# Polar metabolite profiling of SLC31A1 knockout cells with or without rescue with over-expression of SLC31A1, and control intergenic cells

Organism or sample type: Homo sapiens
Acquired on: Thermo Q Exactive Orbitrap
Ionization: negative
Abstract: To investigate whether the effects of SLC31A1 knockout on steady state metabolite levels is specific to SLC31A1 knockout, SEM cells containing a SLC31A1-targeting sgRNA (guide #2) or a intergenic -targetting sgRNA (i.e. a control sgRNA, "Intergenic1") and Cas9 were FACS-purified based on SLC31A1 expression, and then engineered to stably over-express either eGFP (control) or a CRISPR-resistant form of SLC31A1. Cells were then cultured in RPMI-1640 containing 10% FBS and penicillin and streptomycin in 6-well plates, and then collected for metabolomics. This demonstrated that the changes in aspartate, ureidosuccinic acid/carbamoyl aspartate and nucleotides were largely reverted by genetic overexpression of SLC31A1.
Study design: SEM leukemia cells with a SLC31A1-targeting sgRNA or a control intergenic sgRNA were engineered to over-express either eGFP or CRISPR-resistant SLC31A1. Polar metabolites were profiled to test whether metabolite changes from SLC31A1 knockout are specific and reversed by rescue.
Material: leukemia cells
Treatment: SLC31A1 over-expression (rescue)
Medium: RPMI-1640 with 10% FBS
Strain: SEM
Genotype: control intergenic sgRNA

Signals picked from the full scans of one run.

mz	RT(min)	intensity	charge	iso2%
225.124	1.67	1.2e6	-	-
865.503	1.67	1.2e6	-	-
237.108	1.67	9.8e5	-	-
861.549	1.67	9.5e5	1	-
213.077	1.67	9.0e5	-	-
196.098	1.67	8.7e5	-	-
775.548	1.67	8.0e5	-	-
819.518	1.67	6.6e5	-	-
945.352	1.67	6.6e5	1	-
261.153	1.67	5.7e5	-	-
269.103	1.69	1.5e6	-	-
395.198	1.69	5.1e5	-	-
247.137	1.69	2.4e6	1	-
238.122	1.69	2.3e6	-	-
239.092	1.69	1.6e6	-	-
275.092	1.69	1.3e6	1	-
786.530	1.69	1.2e6	1	-
165.041	1.69	1.2e6	-	-
293.151	1.69	1.2e6	-	-
863.564	1.69	1.1e6	-	-
722.513	1.69	9.4e5	-	-
536.505	1.69	8.2e5	1	-
327.171	1.69	7.2e5	-	-
432.218	1.69	7.2e5	1	-
473.282	1.69	6.9e5	-	-
489.277	1.69	6.5e5	-	-
892.569	1.69	6.2e5	-	-
909.549	1.69	6.1e5	-	-
746.513	1.69	6.1e5	-	-
343.166	1.69	6.0e5	-	-
404.208	1.69	5.5e5	-	-
263.140	1.69	5.3e5	-	-
318.156	1.69	4.8e5	-	-
330.171	1.71	3.8e6	1	-
788.546	1.72	3.3e6	1	30
157.050	1.72	2.7e6	-	-
750.545	1.72	1.3e6	1	-
870.585	1.72	1.2e6	-	-
342.171	1.72	1.1e6	-	-
764.522	1.72	9.8e5	-	-
367.231	1.72	8.7e5	-	-
397.213	1.72	7.1e5	-	-
743.543	1.72	6.9e5	-	-
285.207	1.72	6.8e5	-	-
535.285	1.72	6.5e5	-	-
313.078	1.72	6.0e5	-	-
365.175	1.72	5.2e5	-	-
410.217	1.72	5.1e5	-	-
698.558	1.72	5.0e5	1	-
395.262	1.72	4.9e5	-	-
276.124	1.74	1.6e6	-	-
693.379	1.74	1.3e6	1	-
549.300	1.74	9.8e5	-	-
237.137	1.75	1.8e6	-	-
766.538	1.75	1.6e6	-	-
237.134	1.75	1.4e6	-	-
351.192	1.75	1.1e6	1	-
868.569	1.75	1.1e6	-	-
367.187	1.75	1.1e6	-	-
329.187	1.75	1.0e6	1	-
311.183	1.75	1.0e6	-	-
707.395	1.75	9.8e5	-	-
306.182	1.75	9.1e5	-	-
563.316	1.75	8.8e5	1	-
844.570	1.75	8.2e5	-	-
185.045	1.75	8.0e5	-	-
842.554	1.75	7.9e5	-	-
338.188	1.75	7.4e5	-	-
353.216	1.75	6.9e5	-	-
894.585	1.75	6.5e5	1	-
673.481	1.75	6.5e5	1	-
794.551	1.75	6.4e5	-	-
324.172	1.75	5.9e5	-	-
250.123	1.75	5.9e5	-	-
381.246	1.75	5.8e5	-	-
373.166	1.75	5.6e5	-	-
311.114	1.75	5.4e5	-	-
326.140	1.75	5.2e5	-	-
679.363	1.76	1.1e6	-	-
279.163	1.76	4.9e5	-	-
847.590	1.77	2.1e6	-	-
314.168	1.77	1.7e6	-	-
686.420	1.77	1.7e6	1	-
314.140	1.77	1.5e6	-	-
183.011	1.77	1.4e6	-	-
764.564	1.77	1.1e6	-	-
189.131	1.77	8.4e5	-	-
358.130	1.77	7.6e5	-	-
221.129	1.77	7.5e5	-	-
237.140	1.77	7.4e5	-	-
616.471	1.77	6.6e5	-	-
292.119	1.77	5.7e5	-	-
330.134	1.77	5.4e5	-	-
297.138	1.77	5.4e5	-	-
393.769	1.77	5.1e5	-	-
309.153	1.80	3.8e6	1	47
792.539	1.80	3.1e6	1	-
435.958	1.80	3.1e6	-	-
848.601	1.80	2.5e6	1	-
226.006	1.80	2.2e6	-	-
742.539	1.80	1.6e6	-	-
763.203	1.80	1.5e6	-	-
281.248	1.80	1.3e6	-	-
866.554	1.80	9.9e5	-	-
269.248	1.80	9.7e5	-	-
241.145	1.80	9.7e5	-	-
672.405	1.80	8.3e5	1	-
390.156	1.80	6.7e5	-	-
236.140	1.80	5.5e5	-	-
399.253	1.80	5.4e5	-	-
369.203	1.80	5.3e5	-	-
272.129	1.80	5.2e5	-	-
522.256	1.80	4.8e5	-	-
689.152	1.82	5.7e5	-	-
295.137	1.82	3.3e6	-	-
798.248	1.82	2.8e6	-	-
275.979	1.82	2.7e6	-	-
283.137	1.82	2.5e6	1	-
323.168	1.82	2.4e6	-	-
763.561	1.82	2.4e6	-	-
244.008	1.82	2.4e6	-	-
249.153	1.82	2.3e6	-	-
818.555	1.82	1.7e6	-	-
263.148	1.82	1.6e6	-	-
344.150	1.82	1.4e6	-	-
363.978	1.82	1.4e6	-	-
327.164	1.82	1.2e6	-	-
154.996	1.82	1.1e6	-	-
422.950	1.82	1.1e6	-	-
270.098	1.82	1.0e6	-	-
356.171	1.82	9.1e5	-	-
305.018	1.82	8.9e5	-	-
341.179	1.82	8.9e5	-	-
242.019	1.82	8.6e5	-	-
298.129	1.82	7.8e5	-	-
699.498	1.82	7.5e5	-	-
290.990	1.82	7.5e5	-	-
334.001	1.82	7.2e5	-	-
373.033	1.82	7.1e5	-	-
240.124	1.82	7.1e5	-	-
422.763	1.82	6.9e5	-	-
81.688	1.82	6.7e5	-	-
390.239	1.82	5.4e5	-	-
528.273	1.82	5.3e5	-	-
376.251	1.82	5.0e5	-	-
308.981	1.84	2.5e6	-	-
388.061	1.84	1.5e6	-	-
418.187	1.84	1.2e6	-	-
349.008	1.85	5.2e6	-	-
152.988	1.85	5.1e6	-	-
846.586	1.85	3.3e6	-	-
634.084	1.85	2.8e6	1	23
180.012	1.85	2.3e6	-	-
805.207	1.85	2.0e6	-	-
224.002	1.85	1.6e6	-	-
260.992	1.85	1.3e6	-	-
297.135	1.85	1.3e6	-	-
382.998	1.85	1.2e6	-	-
815.027	1.85	1.2e6	-	-
300.152	1.85	1.1e6	-	-
409.984	1.85	1.1e6	-	-
673.157	1.85	1.1e6	-	-
280.952	1.85	1.1e6	-	-
94.753	1.85	9.8e5	-	-
281.121	1.85	9.4e5	-	-
94.225	1.85	9.0e5	-	-
423.226	1.85	8.8e5	-	-
241.217	1.85	8.0e5	-	-
337.013	1.85	7.7e5	-	-
313.148	1.85	7.3e5	-	-
416.947	1.85	7.1e5	-	-
235.108	1.85	7.0e5	-	-
325.147	1.85	6.6e5	-	-
283.166	1.85	6.4e5	-	-
269.122	1.85	5.6e5	-	-
338.107	1.85	5.6e5	-	-
233.155	1.85	5.3e5	-	-
378.981	1.87	4.5e6	-	-
276.987	1.87	2.3e6	-	-
350.016	1.87	2.0e6	-	-
307.989	1.88	3.8e6	-	-
391.024	1.88	3.5e6	1	-
212.002	1.88	2.6e6	-	-
94.114	1.88	2.3e6	-	-
133.066	1.88	2.0e6	-	-
123.999	1.88	1.6e6	-	-
94.112	1.88	1.5e6	-	-
239.059	1.88	1.5e6	-	-
410.978	1.88	1.5e6	-	-
229.017	1.88	1.5e6	-	-
199.170	1.88	1.3e6	-	-
105.751	1.88	1.3e6	-	-
257.990	1.88	1.2e6	-	-
223.028	1.88	1.0e6	-	-
180.103	1.88	8.3e5	-	-
227.997	1.88	7.9e5	-	-
305.975	1.88	7.6e5	-	-
378.967	1.88	7.3e5	-	-
293.122	1.88	7.0e5	-	-
277.181	1.88	6.9e5	-	-
460.219	1.88	6.5e5	-	-
309.984	1.88	5.9e5	-	-
253.217	1.88	5.2e5	-	-
351.004	1.88	5.1e5	-	-
422.973	1.90	4.9e6	-	-
289.980	1.90	4.6e6	-	-
378.986	1.90	3.7e6	-	-
506.978	1.90	1.1e6	-	-
341.060	1.90	1.1e6	-	-
422.958	1.90	2.1e6	-	-
309.171	1.90	1.8e6	-	-
378.974	1.90	1.7e6	-	-
226.008	1.90	1.4e6	-	-
185.969	1.90	1.3e6	-	-
154.003	1.90	1.3e6	-	-
227.201	1.90	1.3e6	-	-
426.987	1.90	1.2e6	-	-
259.984	1.90	1.0e6	-	-
237.136	1.90	9.7e5	-	-
284.150	1.90	7.8e5	-	-
616.471	1.90	5.2e5	-	-
318.997	1.90	4.9e5	-	-
275.129	1.92	9.0e5	-	-
393.022	1.93	3.0e6	1	-
216.124	1.93	1.9e6	-	-
239.130	1.93	1.9e6	-	-
878.971	1.93	1.4e6	-	-
832.983	1.93	1.3e6	-	-
160.077	1.93	1.2e6	-	-
744.554	1.93	9.0e5	-	-
151.981	1.93	7.9e5	-	-
336.020	1.93	7.8e5	-	-
505.970	1.93	7.6e5	-	-
115.040	1.93	7.3e5	-	-
117.036	1.93	7.1e5	-	-
239.153	1.93	6.5e5	-	-
332.974	1.93	6.3e5	-	-
386.074	1.93	6.2e5	-	-
582.341	1.93	5.1e5	-	-
314.950	1.93	4.9e5	-	-
354.101	1.95	9.6e5	-	-
663.145	1.96	2.0e6	1	-
350.985	1.96	1.7e6	-	-
185.154	1.96	1.3e6	-	-
485.992	1.96	1.2e6	-	-
352.981	1.96	1.1e6	-	-
584.357	1.96	7.5e5	-	-
317.139	1.96	7.2e5	-	-
810.186	1.96	7.1e5	-	-
583.930	1.96	6.3e5	-	-
391.118	1.96	5.8e5	-	-
294.134	1.96	5.8e5	-	-
251.483	1.96	5.8e5	-	-
269.139	1.96	5.5e5	-	-
682.012	1.98	2.9e6	1	15
503.973	1.98	1.2e6	-	-
458.969	1.98	8.1e5	-	-
556.325	1.98	7.6e5	-	-
486.940	1.98	6.8e5	-	-
210.040	1.98	2.3e6	-	-
254.103	1.98	1.7e6	-	-
143.035	1.98	1.1e6	-	-
503.207	1.98	5.6e5	-	-
277.029	1.98	5.1e5	-	-
398.182	1.98	5.1e5	-	-
291.135	1.98	5.0e5	-	-
639.899	2.00	2.1e6	1	-
551.957	2.00	2.0e6	1	-
349.977	2.00	1.2e6	-	-
376.973	2.00	7.6e5	-	-
332.984	2.00	7.0e5	-	-
268.119	2.00	5.6e5	-	-
194.118	2.01	3.0e6	-	-
127.076	2.01	2.0e6	-	-
237.112	2.01	1.8e6	-	-
456.974	2.01	1.6e6	1	-
387.185	2.01	1.4e6	-	-
498.290	2.01	1.4e6	-	-
448.212	2.01	1.2e6	-	-
184.061	2.01	1.2e6	-	-
192.103	2.01	1.2e6	-	-
199.097	2.01	1.1e6	-	-
244.119	2.01	9.3e5	-	-
213.077	2.01	8.6e5	-	-
235.109	2.01	7.2e5	-	-
237.140	2.01	7.2e5	-	-
283.118	2.01	7.1e5	-	-
143.071	2.01	7.1e5	-	-
186.077	2.01	7.0e5	-	-
296.114	2.01	6.8e5	-	-
215.092	2.01	6.7e5	-	-
480.310	2.01	6.5e5	-	-
624.314	2.01	6.4e5	-	-
255.135	2.01	5.6e5	-	-
187.061	2.01	5.3e5	-	-
751.546	2.01	5.1e5	-	-
346.871	2.01	5.0e5	-	-
233.103	2.03	5.4e5	-	-
646.986	2.04	4.9e6	1	16
166.040	2.04	1.2e6	-	-
757.095	2.04	8.9e5	-	-
149.009	2.04	8.5e5	-	-
337.947	2.04	8.2e5	-	-
101.061	2.04	6.9e5	-	-
240.007	2.04	6.5e5	-	-
262.064	2.04	6.1e5	-	-
356.959	2.04	6.0e5	-	-
255.114	2.04	5.7e5	-	-
236.140	2.04	5.2e5	-	-
198.077	2.04	5.0e5	-	-
337.906	2.05	1.1e6	-	-
446.971	2.06	1.9e6	1	-
209.002	2.06	1.5e6	-	-
147.020	2.06	1.3e6	-	-
515.991	2.06	1.1e6	-	-
220.018	2.06	9.8e5	-	-
201.077	2.06	9.5e5	-	-
312.145	2.06	8.6e5	-	-
164.989	2.06	7.9e5	-	-
229.958	2.06	7.9e5	-	-
201.113	2.06	7.3e5	-	-
194.082	2.06	6.6e5	-	-
272.038	2.06	6.5e5	-	-
225.076	2.06	6.0e5	-	-
391.195	2.06	5.7e5	-	-
221.082	2.06	5.7e5	-	-
155.108	2.06	5.5e5	-	-
149.097	2.06	5.4e5	-	-
207.114	2.06	5.2e5	-	-
420.170	2.06	4.8e5	-	-
354.962	2.08	1.5e6	-	-
359.169	2.08	1.1e6	-	-
575.994	2.08	7.8e5	-	-
351.145	2.08	6.2e5	-	-
544.180	2.08	5.6e5	-	-
241.108	2.08	4.9e5	-	-
102.056	2.09	4.6e6	-	-
150.002	2.09	4.3e6	-	-
212.012	2.09	3.7e6	-	-
122.007	2.09	3.2e6	-	-
461.114	2.09	3.1e6	1	-
219.114	2.09	2.6e6	-	-
177.092	2.09	2.4e6	-	-
210.113	2.09	2.3e6	-	-
571.223	2.09	2.1e6	1	-
591.943	2.09	1.9e6	1	-
419.011	2.09	1.8e6	1	38
239.130	2.09	1.8e6	1	-
237.137	2.09	1.7e6	-	-
224.093	2.09	1.5e6	-	-
185.082	2.09	1.4e6	-	-
547.024	2.09	1.3e6	1	-
747.038	2.09	1.3e6	-	-
214.009	2.09	1.3e6	-	-
171.102	2.09	1.1e6	-	-
252.135	2.09	1.1e6	-	-
206.047	2.09	9.2e5	-	-
150.990	2.09	9.1e5	-	-
237.108	2.09	8.0e5	-	-
557.080	2.09	7.9e5	-	-
575.949	2.09	7.7e5	1	-
161.989	2.09	7.3e5	-	-
196.098	2.09	6.9e5	-	-
448.988	2.09	6.5e5	-	-
249.046	2.09	6.3e5	-	-
449.048	2.09	6.3e5	-	-
93.034	2.09	5.9e5	-	-
202.145	2.09	5.6e5	-	-
297.055	2.09	5.3e5	-	-
217.108	2.09	5.2e5	-	-
181.062	2.09	5.1e5	-	-
147.030	2.09	5.1e5	-	-
173.045	2.09	5.0e5	-	-
117.036	2.09	5.0e5	-	-
303.947	2.09	5.0e5	-	-
657.134	2.09	4.9e5	-	-
389.179	2.09	4.8e5	-	-
311.161	2.09	4.8e5	-	-
141.092	2.09	4.8e5	-	-
239.092	2.11	1.7e6	1	-
457.054	2.11	5.2e6	1	5
224.039	2.11	3.8e6	1	-
275.136	2.11	3.6e6	1	-
397.198	2.11	3.5e6	1	2
269.103	2.11	2.8e6	-	-
268.028	2.11	2.8e6	1	-
344.027	2.11	2.0e6	1	-
227.092	2.11	1.8e6	1	-
237.114	2.11	1.7e6	-	-
197.996	2.11	1.6e6	-	-
136.040	2.11	1.5e6	-	-
393.981	2.11	1.3e6	-	-
448.307	2.11	1.3e6	1	-
561.166	2.11	1.2e6	1	-
413.064	2.11	8.2e5	1	-
431.201	2.11	6.3e5	-	-
182.038	2.11	5.9e5	-	-
300.145	2.11	5.8e5	-	-
315.142	2.11	5.3e5	-	-
314.161	2.11	5.3e5	-	-
